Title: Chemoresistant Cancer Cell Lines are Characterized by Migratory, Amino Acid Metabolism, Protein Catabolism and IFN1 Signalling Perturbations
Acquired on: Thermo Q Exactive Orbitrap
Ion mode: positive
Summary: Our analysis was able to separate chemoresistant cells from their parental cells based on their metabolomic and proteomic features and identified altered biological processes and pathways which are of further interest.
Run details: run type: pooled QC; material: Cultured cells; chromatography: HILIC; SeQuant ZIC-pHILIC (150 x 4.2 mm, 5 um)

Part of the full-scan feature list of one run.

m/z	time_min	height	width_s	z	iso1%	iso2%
132.0656	9.03	1.9e7	18	1	7	-
146.0812	9.06	2.1e7	16	1	9	-
241.1545	9.15	6.9e6	15	-	-	-
234.0770	9.17	9.5e6	22	1	9	-
144.9822	9.18	5.3e8	168	1	4	46
103.9555	9.18	2.7e7	167	-	-	-
105.9537	9.18	1.3e7	167	-	-	-
171.0764	9.18	1.2e7	14	1	8	-
229.1545	9.21	5.6e6	15	1	15	-
373.2329	9.24	3.8e7	32	1	21	-
289.0467	9.32	1.1e8	13	1	8	44
217.0144	9.32	3.1e7	16	1	6	40
305.9471	9.32	7.7e6	14	1	10	95
396.8778	9.32	5.6e6	11	-	-	-
114.0663	9.33	1.2e9	13	1	5	-
227.1250	9.33	1.1e8	9	1	8	-
325.1537	9.33	1.1e7	15	1	12	-
115.0635	9.35	1.6e7	12	-	-	-
114.0793	9.36	5.6e6	7	-	-	-
130.1591	9.48	1.3e7	52	-	-	-
178.0862	9.48	8.3e6	15	-	-	-
212.0951	9.56	1.8e8	49	1	7	5
141.0660	9.58	7.9e6	16	1	10	-
171.1129	9.58	7.0e6	183	-	-	-
294.1545	9.59	3.1e7	20	1	15	-
377.1738	9.59	9.5e6	25	-	-	-
166.1009	9.65	1.3e7	17	-	-	-
166.1054	9.65	7.2e6	14	-	-	-
129.1046	9.67	6.5e6	15	-	-	-
166.0862	9.68	2.1e9	15	1	10	1
176.1135	9.68	3.5e7	15	-	-	-
331.1649	9.68	2.5e7	15	1	28	6
103.0542	9.68	1.4e7	15	1	10	-
131.0491	9.68	1.0e7	15	-	-	-
120.0808	9.70	4.7e8	16	1	9	-
149.0597	9.70	1.1e7	16	1	15	-
118.0652	9.70	1.0e7	15	1	11	32
557.1579	9.70	8.9e6	12	1	43	56
392.0789	9.70	8.6e6	12	1	35	63
167.0838	9.70	7.8e6	15	-	-	-
269.0351	9.73	6.0e6	18	-	-	-
166.0671	9.74	9.9e6	14	-	-	-
166.1091	9.74	7.5e6	14	-	-	-
166.0626	9.77	5.6e6	7	-	-	-
404.1846	9.80	1.0e8	18	1	19	6
228.0976	9.92	6.4e6	13	-	-	-
86.0965	9.95	1.2e7	7	-	-	-
148.0968	10.01	1.0e7	11	-	-	-
219.0975	10.18	2.0e7	9	1	10	32
204.1231	10.21	3.0e8	17	1	10	1
132.1154	10.23	8.1e6	13	-	-	-
539.1188	10.23	6.6e6	41	-	-	-
132.0819	10.24	8.3e6	10	-	-	-
538.1187	10.24	5.5e6	14	-	-	-
324.1103	10.26	9.0e6	9	1	15	-
132.0623	10.26	6.9e6	9	-	-	-
133.0994	10.26	6.5e6	18	-	-	-
132.1019	10.29	2.0e9	16	1	7	-
86.0965	10.29	1.0e8	16	1	7	-
139.1191	10.29	5.0e7	16	-	-	-
173.1284	10.30	7.7e6	18	-	-	-
132.0939	10.32	1.3e7	19	-	-	-
132.0883	10.32	8.6e6	14	-	-	-
132.1215	10.33	1.1e7	6	-	-	-
132.0856	10.33	1.1e7	5	-	-	-
132.1182	10.35	9.4e6	14	-	-	-
134.1057	10.35	7.2e6	18	-	-	-
261.1442	10.36	2.6e7	20	1	18	-
209.0921	10.38	1.3e7	15	1	11	-
115.0866	10.38	7.2e6	14	-	-	-
130.0500	10.48	4.9e8	17	1	6	-
171.0765	10.48	9.3e6	17	-	-	-
259.0923	10.50	1.6e8	14	1	13	11
499.1869	10.51	9.5e6	17	1	26	14
737.2845	10.51	6.8e6	52	1	37	-
162.0761	10.54	1.2e7	10	-	-	-
953.4005	10.56	6.3e6	17	-	-	-
242.1049	10.57	7.9e6	21	-	-	-
239.0584	10.57	6.1e6	5	-	-	-
368.1484	10.59	1.4e7	16	1	21	-
130.0862	10.60	8.6e6	13	-	-	-
715.3027	10.62	2.8e7	20	1	32	21
239.1055	10.65	2.0e9	23	1	9	4
477.2048	10.65	2.7e8	21	1	21	11
239.0857	10.68	1.9e7	16	-	-	-
370.2002	10.71	4.7e8	15	1	17	5
239.1387	10.71	5.6e6	14	-	-	-
239.0653	10.72	8.4e6	14	-	-	-
132.0852	10.72	7.2e6	8	-	-	-
377.2175	10.72	5.7e6	10	-	-	-
118.0764	10.74	7.4e6	12	-	-	-
132.1156	10.75	5.9e6	14	-	-	-
132.0825	10.77	8.7e6	5	-	-	-
118.0713	10.77	7.0e6	12	-	-	-
324.1104	10.78	7.0e6	10	-	-	-
235.1651	10.78	5.7e6	9	-	-	-
132.1019	10.80	1.6e9	17	1	7	-
118.0863	10.80	1.3e9	14	1	5	-
86.0965	10.80	9.6e7	17	1	7	-
133.0994	10.80	5.9e6	15	-	-	-
221.0347	10.80	5.9e6	18	-	-	-
132.1184	10.83	9.1e6	12	-	-	-
118.1002	10.83	7.8e6	5	-	-	-
132.0885	10.83	7.1e6	10	-	-	-
132.1124	10.84	9.9e6	16	-	-	-
132.0847	10.87	7.4e6	4	-	-	-
118.0718	10.87	5.5e6	5	-	-	-
737.2840	10.89	6.8e6	10	1	25	19
121.0721	10.90	2.8e7	8	-	-	-
499.1866	10.95	7.4e6	12	1	23	15
343.1896	10.96	7.9e6	19	1	16	-
326.8436	11.01	1.3e7	68	-	-	-
388.1568	11.03	3.2e7	12	1	16	10
413.7780	11.03	7.2e6	59	-	-	-
139.0503	11.06	1.1e7	15	1	10	-
253.0066	11.07	3.4e7	18	1	7	-
119.0552	11.07	9.5e6	12	-	-	-
211.9800	11.07	9.3e6	16	-	-	-
280.1389	11.07	8.1e6	22	-	-	-
171.1129	11.09	6.1e6	82	-	-	-
150.0682	11.10	6.9e6	11	-	-	-
133.0319	11.13	1.6e8	13	1	6	4
150.0584	11.15	1.1e9	13	1	5	5
104.0530	11.15	2.7e7	13	1	5	9
156.0721	11.15	2.3e7	13	-	-	-
255.0046	11.15	1.5e7	17	-	-	-
361.1459	11.15	1.3e7	15	1	15	11
148.0605	11.16	1.2e7	22	-	-	-
138.0550	11.25	1.4e7	15	1	9	-
157.0609	11.28	1.1e7	13	-	-	-
204.1343	11.30	1.1e7	19	1	12	-
212.0951	11.31	2.5e8	79	-	-	-
409.1869	11.33	1.5e7	13	1	26	5
200.1046	11.33	8.1e6	17	-	-	-
188.0707	11.34	1.0e8	18	1	14	1
205.0973	11.36	2.9e8	17	1	12	1
218.1281	11.36	2.7e7	18	-	-	-
227.0791	11.36	1.0e7	22	1	15	-
416.1848	11.36	8.6e6	15	-	-	-
213.0988	11.37	1.9e7	79	-	-	-
214.0908	11.37	1.1e7	79	-	-	-
192.1384	11.37	1.1e7	57	-	-	-
204.0868	11.43	1.5e7	16	-	-	-
222.0972	11.43	1.2e7	15	1	12	-
172.1333	11.46	6.2e6	15	-	-	-
244.0791	11.48	7.2e6	13	1	11	-
148.0968	11.72	5.5e7	15	1	7	1
104.0708	11.80	2.1e7	14	1	5	-
147.0652	11.83	5.7e6	32	-	-	-
129.0547	11.83	5.5e6	31	-	-	-
267.0585	11.86	6.8e6	14	1	14	-
130.0864	11.95	7.4e7	12	1	7	1
182.0482	11.99	7.6e6	29	-	-	-
118.0742	12.02	6.1e6	5	-	-	-
118.0710	12.07	9.7e6	6	-	-	-
118.0978	12.07	7.5e6	13	-	-	-
257.0743	12.10	1.8e7	13	1	10	-
352.1711	12.10	7.5e6	11	1	15	-
118.0863	12.11	1.6e9	15	1	6	-
124.1002	12.11	2.8e7	15	-	-	-
118.0793	12.16	9.7e6	3	-	-	-
329.1739	12.16	6.9e6	19	1	18	-
119.0836	12.16	6.5e6	15	-	-	-
189.1234	12.20	1.0e7	13	-	-	-
172.1332	12.20	8.5e6	15	-	-	-
402.1439	12.25	1.9e7	12	1	20	6
327.1582	12.31	2.2e7	21	-	-	-
116.0561	12.31	1.9e7	4	-	-	-
116.0359	12.31	6.7e6	7	-	-	-
116.0819	12.33	2.2e7	13	-	-	-
221.0172	12.37	6.5e6	17	-	-	-
116.0843	12.40	2.9e7	8	-	-	-
116.0549	12.40	2.2e7	6	-	-	-
231.1339	12.42	8.7e7	14	1	11	2
122.0845	12.42	5.7e7	18	-	-	-
117.0680	12.42	1.4e7	18	-	-	-
253.1156	12.42	9.2e6	11	1	12	-
116.0707	12.43	3.9e9	18	1	6	-
138.0526	12.43	2.7e7	11	1	7	-
219.0189	12.43	1.4e7	17	-	-	-
116.0891	12.46	9.4e6	10	-	-	-
342.2384	12.46	6.9e6	16	1	26	-
116.0629	12.48	2.3e7	12	-	-	-
116.1022	12.48	1.0e7	17	-	-	-
158.0925	12.54	9.5e6	12	-	-	-
233.1244	12.60	1.5e7	14	1	9	-
160.1333	12.61	5.1e7	14	-	-	-
276.1440	12.61	7.6e6	12	1	13	-
133.0607	12.61	5.6e6	13	-	-	-
337.0869	12.66	5.5e6	10	1	12	-
146.1176	12.70	1.9e8	15	1	7	-
162.1125	12.73	8.3e8	16	1	8	1
170.0925	12.81	7.3e7	19	1	10	-
182.0812	12.82	7.2e8	16	1	10	-
165.0547	12.82	7.8e7	16	1	6	-
123.0441	12.82	1.9e7	16	1	8	-
213.0988	12.82	1.8e7	38	-	-	-
204.0632	12.82	1.6e7	15	1	9	-
119.0493	12.82	1.2e7	15	-	-	-
214.0908	12.82	1.1e7	32	-	-	-
